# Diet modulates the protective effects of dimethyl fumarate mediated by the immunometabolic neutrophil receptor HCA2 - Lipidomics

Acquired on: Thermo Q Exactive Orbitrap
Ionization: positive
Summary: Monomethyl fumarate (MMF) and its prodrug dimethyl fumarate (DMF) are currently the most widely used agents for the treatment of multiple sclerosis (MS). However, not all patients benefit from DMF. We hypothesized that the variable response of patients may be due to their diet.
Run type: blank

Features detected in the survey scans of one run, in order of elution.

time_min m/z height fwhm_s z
20.71 694.833 2.9e4 93 -
20.73 758.868 3.4e4 221 -
20.73 626.845 3.2e4 75 -
20.73 891.741 2.7e4 14 -
20.73 902.895 2.6e4 8 -
20.73 883.054 2.4e4 28 -
20.75 941.819 3.4e4 48 -
20.75 1059.791 3.3e4 67 -
20.75 980.797 2.8e4 51 -
20.77 310.235 3.0e4 152 -
20.77 887.788 2.9e4 13 -
20.77 556.442 2.9e4 86 -
20.77 844.823 2.9e4 66 -
20.77 580.517 2.3e4 8 -
20.77 722.505 2.2e4 12 -
20.77 1049.765 2.0e4 13 -
20.80 1087.823 3.4e4 17 -
20.80 1206.809 3.0e4 59 -
20.80 886.782 3.0e4 18 -
20.80 916.797 2.9e4 6 -
20.80 707.634 2.5e4 8 -
20.80 608.548 2.3e4 24 -
20.83 636.909 3.4e4 133 -
20.83 679.602 3.4e4 10 -
20.83 815.875 2.7e4 173 -
20.83 989.833 2.5e4 26 -
20.83 640.860 2.5e4 24 -
20.83 964.867 2.4e4 28 -
20.83 1168.744 2.2e4 6 -
20.85 894.845 3.0e4 171 -
20.87 641.838 3.3e4 141 -
20.87 570.458 2.9e4 64 -
20.87 871.845 2.5e4 9 -
20.87 1016.860 2.3e4 17 -
20.92 708.848 3.1e4 75 -
20.92 624.931 2.6e4 109 -
20.92 769.710 2.6e4 7 -
20.92 636.579 2.5e4 10 -
20.94 747.079 2.6e4 83 -
20.96 951.851 3.2e4 143 -
